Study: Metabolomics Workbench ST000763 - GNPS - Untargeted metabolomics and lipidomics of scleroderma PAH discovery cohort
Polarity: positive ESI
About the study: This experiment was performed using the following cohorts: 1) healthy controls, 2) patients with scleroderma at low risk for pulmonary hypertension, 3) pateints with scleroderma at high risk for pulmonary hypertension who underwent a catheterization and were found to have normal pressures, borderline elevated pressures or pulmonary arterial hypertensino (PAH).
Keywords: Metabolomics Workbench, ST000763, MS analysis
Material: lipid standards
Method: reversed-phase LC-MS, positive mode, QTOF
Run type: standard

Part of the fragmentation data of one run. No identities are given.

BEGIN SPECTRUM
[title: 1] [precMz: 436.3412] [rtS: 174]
mz,Rel. Int.
149.023,610
167.034,108
213.930,219
256.957,107
261.150,235
271.983,295
315.963,296
391.289,469
419.326,171
436.347,1000
END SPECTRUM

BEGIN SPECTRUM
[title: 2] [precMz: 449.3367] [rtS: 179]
mz,Rel. Int.
59.063,1000
222.882,80
328.984,145
366.244,102
405.060,54
END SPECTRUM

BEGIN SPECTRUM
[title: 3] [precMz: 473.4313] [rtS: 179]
mz,Rel. Int.
59.061,25
88.076,64
88.113,802
413.268,63
473.431,1000
END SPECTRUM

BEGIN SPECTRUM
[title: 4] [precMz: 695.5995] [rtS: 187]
mz,Rel. Int.
350.307,16
351.309,1000
580.539,132
695.603,327
END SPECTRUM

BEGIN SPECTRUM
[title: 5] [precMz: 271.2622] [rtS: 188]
mz,Rel. Int.
57.072,105
83.051,191
93.070,134
100.118,70
127.085,455
142.052,332
169.100,181
229.162,106
254.159,1000
END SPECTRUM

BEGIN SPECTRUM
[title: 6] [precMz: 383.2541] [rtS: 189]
mz,Rel. Int.
59.061,20
309.211,675
322.980,23
322.999,47
323.214,70
323.226,208
325.288,23
339.015,24
383.258,1000
END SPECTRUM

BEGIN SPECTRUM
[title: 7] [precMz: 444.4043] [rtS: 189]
mz,Rel. Int.
59.063,88
100.113,299
299.162,37
309.210,370
310.213,1000
324.227,29
384.098,28
384.249,224
399.251,62
444.401,262
END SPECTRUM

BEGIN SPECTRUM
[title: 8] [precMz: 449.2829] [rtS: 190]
mz,Rel. Int.
59.063,25
104.991,67
315.219,29
315.235,48
367.284,1000
389.263,216
449.286,504
END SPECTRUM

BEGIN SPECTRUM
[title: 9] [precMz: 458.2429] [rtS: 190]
mz,Rel. Int.
145.978,48
205.999,155
324.184,527
324.208,36
327.287,184
327.307,36
346.929,50
398.227,161
440.236,338
458.247,1000
END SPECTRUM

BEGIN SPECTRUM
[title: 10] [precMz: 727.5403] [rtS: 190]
mz,Rel. Int.
309.212,292
383.250,95
401.258,143
443.264,95
533.218,172
635.491,108
653.503,298
667.503,65
667.525,233
727.538,1000
END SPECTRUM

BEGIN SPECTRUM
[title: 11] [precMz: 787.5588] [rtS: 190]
mz,Rel. Int.
309.209,254
365.235,10
383.249,76
401.258,53
443.267,1000
475.293,16
635.496,90
653.502,94
727.535,300
787.561,800
END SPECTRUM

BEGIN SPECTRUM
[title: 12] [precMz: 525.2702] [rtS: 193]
mz,Rel. Int.
213.005,72
257.030,23
367.274,27
391.212,258
405.222,24
421.006,30
443.252,79
451.220,52
465.248,1000
525.270,385
END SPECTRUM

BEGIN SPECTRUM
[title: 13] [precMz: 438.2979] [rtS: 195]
mz,Rel. Int.
113.001,153
169.026,789
253.255,16
421.272,1000
438.297,215
END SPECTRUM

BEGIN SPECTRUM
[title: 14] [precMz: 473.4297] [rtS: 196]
mz,Rel. Int.
59.065,28
88.078,76
88.113,894
102.130,9
265.044,15
413.249,47
413.269,460
473.432,1000
END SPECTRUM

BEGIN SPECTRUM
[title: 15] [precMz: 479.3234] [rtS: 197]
mz,Rel. Int.
59.063,307
88.114,166
89.116,36
309.205,10
356.815,14
356.964,17
358.960,16
418.985,8
477.783,20
479.325,1000
END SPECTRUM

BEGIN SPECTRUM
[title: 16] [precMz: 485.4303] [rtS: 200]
mz,Rel. Int.
100.108,24
100.113,96
172.981,64
327.285,88
407.260,70
443.247,169
443.270,15
444.254,1000
450.352,15
485.430,108
END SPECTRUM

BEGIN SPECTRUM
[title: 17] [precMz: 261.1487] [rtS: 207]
mz,Rel. Int.
98.976,1000
99.980,270
140.001,229
141.006,180
158.997,191
159.032,273
159.997,134
160.037,245
201.017,109
201.066,163
END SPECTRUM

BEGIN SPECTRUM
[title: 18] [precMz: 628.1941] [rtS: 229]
mz,Rel. Int.
223.064,248
266.999,213
281.051,205
341.019,176
355.070,964
371.101,1000
429.088,166
445.120,279
593.152,84
628.193,656
END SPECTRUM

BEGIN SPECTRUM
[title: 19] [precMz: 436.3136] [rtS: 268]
mz,Rel. Int.
113.131,41
121.034,20
149.022,813
167.035,138
261.148,51
279.156,87
352.201,29
374.270,50
376.286,357
391.284,1000
END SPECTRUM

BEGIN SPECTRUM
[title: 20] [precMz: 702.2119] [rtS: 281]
mz,Rel. Int.
223.063,136
266.999,121
281.052,179
341.018,277
355.070,594
371.102,538
429.089,417
445.120,380
667.175,122
702.214,1000
END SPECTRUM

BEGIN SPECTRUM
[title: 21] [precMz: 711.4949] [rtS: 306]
mz,Rel. Int.
59.065,81
321.237,21
413.260,32
571.812,19
596.305,19
619.252,39
651.250,30
651.315,15
651.378,51
711.496,1000
END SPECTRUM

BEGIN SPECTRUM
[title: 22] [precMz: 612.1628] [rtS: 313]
mz,Rel. Int.
207.033,135
223.064,244
267.000,49
281.051,1000
297.082,537
299.062,72
355.069,693
373.080,67
595.137,218
612.163,661
END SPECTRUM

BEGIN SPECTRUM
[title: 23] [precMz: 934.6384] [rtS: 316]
mz,Rel. Int.
471.236,57
527.300,102
581.236,55
637.296,65
675.350,58
693.362,140
731.414,83
749.422,248
805.484,71
934.639,1000
END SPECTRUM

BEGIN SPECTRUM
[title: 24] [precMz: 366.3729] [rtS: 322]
mz,Rel. Int.
88.114,436
201.047,114
223.108,76
265.133,33
279.094,1000
282.179,41
306.160,40
324.206,34
349.336,42
366.373,504
END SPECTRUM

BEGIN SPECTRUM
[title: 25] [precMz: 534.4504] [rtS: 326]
mz,Rel. Int.
88.113,1000
143.153,221
369.013,178
397.041,457
427.096,176
439.128,845
451.247,220
499.222,231
517.226,336
534.452,992
END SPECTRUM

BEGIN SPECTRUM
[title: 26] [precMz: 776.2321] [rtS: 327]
mz,Rel. Int.
266.999,57
281.052,151
341.017,132
355.070,357
371.102,376
429.090,174
445.121,195
503.107,129
741.195,137
776.231,1000
END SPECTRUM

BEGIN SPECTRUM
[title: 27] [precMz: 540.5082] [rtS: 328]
mz,Rel. Int.
59.063,291
88.112,40
264.263,16
464.435,76
540.511,1000
END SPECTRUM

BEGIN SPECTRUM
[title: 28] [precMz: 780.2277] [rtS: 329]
mz,Rel. Int.
283.051,107
343.011,126
357.068,208
358.068,109
373.094,238
447.118,149
449.110,128
507.105,144
745.195,319
780.238,1000
END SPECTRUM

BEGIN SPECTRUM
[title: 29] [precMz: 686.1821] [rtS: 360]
mz,Rel. Int.
207.032,46
223.063,101
267.000,126
281.051,216
297.083,73
341.017,48
355.069,894
371.101,717
429.089,113
686.182,1000
END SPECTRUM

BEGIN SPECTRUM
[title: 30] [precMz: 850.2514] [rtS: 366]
mz,Rel. Int.
266.999,49
281.051,109
341.017,114
355.070,460
371.102,310
429.089,163
445.120,186
503.109,59
815.212,158
850.251,1000
END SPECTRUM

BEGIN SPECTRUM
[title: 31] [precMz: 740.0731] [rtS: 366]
mz,Rel. Int.
146.982,26
556.505,696
557.510,184
680.499,1000
681.502,328
740.074,192
END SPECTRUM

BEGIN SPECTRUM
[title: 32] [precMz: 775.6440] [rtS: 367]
mz,Rel. Int.
184.074,237
699.581,11
717.591,1000
775.645,138
END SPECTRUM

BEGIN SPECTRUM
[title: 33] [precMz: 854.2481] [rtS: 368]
mz,Rel. Int.
342.015,77
355.072,109
356.075,121
357.059,86
357.074,75
358.071,66
371.106,76
373.096,107
819.207,149
854.249,1000
END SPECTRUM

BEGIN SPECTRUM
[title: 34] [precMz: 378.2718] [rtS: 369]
mz,Rel. Int.
86.099,51
162.948,258
222.020,102
256.964,233
257.970,101
264.272,229
279.094,415
308.226,80
369.266,358
378.274,1000
END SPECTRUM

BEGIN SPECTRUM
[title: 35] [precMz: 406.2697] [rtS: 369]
mz,Rel. Int.
177.923,118
236.993,323
376.760,694
385.762,1000
406.272,222
END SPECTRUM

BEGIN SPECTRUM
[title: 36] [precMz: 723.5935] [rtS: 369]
mz,Rel. Int.
510.529,29
516.514,13
540.533,120
664.523,271
717.592,6
717.626,6
723.599,1000
END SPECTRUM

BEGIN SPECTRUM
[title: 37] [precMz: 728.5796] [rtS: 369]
mz,Rel. Int.
86.100,26
184.072,481
516.532,47
534.534,54
556.494,101
556.513,143
680.499,473
699.027,54
717.591,1000
728.579,658
END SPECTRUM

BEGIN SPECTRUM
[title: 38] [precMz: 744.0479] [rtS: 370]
mz,Rel. Int.
104.106,6
477.297,70
516.520,61
534.521,110
684.506,7
711.425,65
744.054,1000
END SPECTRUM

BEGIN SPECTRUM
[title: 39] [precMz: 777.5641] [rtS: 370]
mz,Rel. Int.
184.073,174
185.077,58
186.078,35
680.500,50
718.020,40
718.589,157
719.600,1000
739.580,120
747.558,95
777.573,147
END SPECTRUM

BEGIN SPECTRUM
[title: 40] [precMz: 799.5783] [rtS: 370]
mz,Rel. Int.
556.508,141
680.489,121
680.517,90
739.575,1000
740.508,80
747.560,199
781.518,18
799.579,688
END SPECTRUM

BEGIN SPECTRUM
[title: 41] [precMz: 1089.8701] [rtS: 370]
mz,Rel. Int.
556.520,81
664.531,66
680.510,52
722.610,34
723.589,161
723.608,143
739.540,58
739.573,841
740.575,143
1089.877,1000
END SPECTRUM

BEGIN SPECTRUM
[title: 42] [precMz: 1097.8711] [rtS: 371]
mz,Rel. Int.
556.504,54
680.500,145
739.573,1000
740.597,14
1097.861,664
END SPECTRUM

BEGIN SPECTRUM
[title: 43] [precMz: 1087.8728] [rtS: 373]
mz,Rel. Int.
184.072,80
680.507,21
681.495,26
717.591,340
718.592,266
719.595,87
739.575,259
740.578,199
741.582,55
1087.868,1000
END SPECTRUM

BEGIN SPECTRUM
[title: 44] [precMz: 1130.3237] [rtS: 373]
mz,Rel. Int.
184.074,47
556.515,20
680.498,61
681.503,20
717.597,143
718.586,160
719.604,42
739.576,237
740.578,127
1130.328,1000
END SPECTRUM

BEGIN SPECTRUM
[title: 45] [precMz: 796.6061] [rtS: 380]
mz,Rel. Int.
198.973,13
262.052,31
263.052,12
327.293,31
579.534,1000
580.538,32
796.601,919
END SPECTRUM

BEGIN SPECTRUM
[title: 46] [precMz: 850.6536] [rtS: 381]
mz,Rel. Int.
100.114,13
520.203,15
579.533,64
730.439,37
734.468,43
739.566,42
789.475,22
789.501,35
790.497,1000
850.655,253
END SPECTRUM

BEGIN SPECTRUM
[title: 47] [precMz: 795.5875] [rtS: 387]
mz,Rel. Int.
579.535,1000
700.256,10
700.286,11
778.561,165
END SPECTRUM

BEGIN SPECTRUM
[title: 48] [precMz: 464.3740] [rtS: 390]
mz,Rel. Int.
74.098,932
171.140,53
341.009,38
341.022,75
381.238,40
405.146,82
431.087,127
464.372,1000
END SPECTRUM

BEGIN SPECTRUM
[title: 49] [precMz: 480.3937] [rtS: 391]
mz,Rel. Int.
88.115,546
89.118,259
127.079,34
223.064,15
372.965,39
480.395,1000
END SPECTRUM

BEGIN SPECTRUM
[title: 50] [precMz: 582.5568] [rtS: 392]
mz,Rel. Int.
59.063,123
582.555,1000
END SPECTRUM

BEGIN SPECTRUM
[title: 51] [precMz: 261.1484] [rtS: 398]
mz,Rel. Int.
98.975,1000
99.975,105
99.983,211
141.003,125
158.998,133
159.031,266
160.000,266
160.036,200
201.057,498
261.149,284
END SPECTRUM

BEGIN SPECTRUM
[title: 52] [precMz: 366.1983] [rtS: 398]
mz,Rel. Int.
88.112,206
88.120,72
98.970,16
201.048,207
223.109,47
279.092,1000
279.113,102
349.238,30
END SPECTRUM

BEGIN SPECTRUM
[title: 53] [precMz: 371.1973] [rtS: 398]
mz,Rel. Int.
59.062,1000
73.054,160
END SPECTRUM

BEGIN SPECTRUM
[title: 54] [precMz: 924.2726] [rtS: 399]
mz,Rel. Int.
281.051,62
341.018,91
355.070,270
371.101,277
429.088,233
445.120,166
503.108,31
519.139,31
889.232,138
924.268,1000
END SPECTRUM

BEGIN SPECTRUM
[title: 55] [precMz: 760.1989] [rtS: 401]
mz,Rel. Int.
184.074,104
223.065,60
267.000,80
281.053,91
297.087,43
355.072,453
371.100,503
429.088,160
445.125,87
760.202,1000
END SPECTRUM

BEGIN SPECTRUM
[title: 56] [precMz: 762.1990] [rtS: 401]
mz,Rel. Int.
184.072,98
223.062,47
355.071,139
356.070,88
357.069,197
371.099,195
372.100,120
373.097,179
430.087,47
762.199,1000
END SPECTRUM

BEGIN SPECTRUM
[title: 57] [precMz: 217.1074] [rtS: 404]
mz,Rel. Int.
98.975,315
127.074,24
155.069,52
156.936,35
157.016,135
158.013,118
173.082,119
175.983,69
200.096,39
217.106,1000
END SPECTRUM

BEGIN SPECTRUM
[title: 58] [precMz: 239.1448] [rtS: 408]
mz,Rel. Int.
84.081,56
98.973,46
105.034,165
127.050,63
155.044,108
163.075,187
170.079,57
197.092,121
197.126,44
239.142,1000
END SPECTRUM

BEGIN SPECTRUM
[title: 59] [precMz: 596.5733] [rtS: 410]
mz,Rel. Int.
59.062,186
88.116,50
100.113,38
205.171,22
214.133,67
477.394,489
523.407,35
533.504,123
561.539,18
596.571,1000
END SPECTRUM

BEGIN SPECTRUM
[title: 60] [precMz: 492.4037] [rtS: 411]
mz,Rel. Int.
100.118,38
101.111,49
102.128,1000
251.043,53
307.108,167
363.171,346
419.235,232
475.279,36
475.300,349
492.405,724
END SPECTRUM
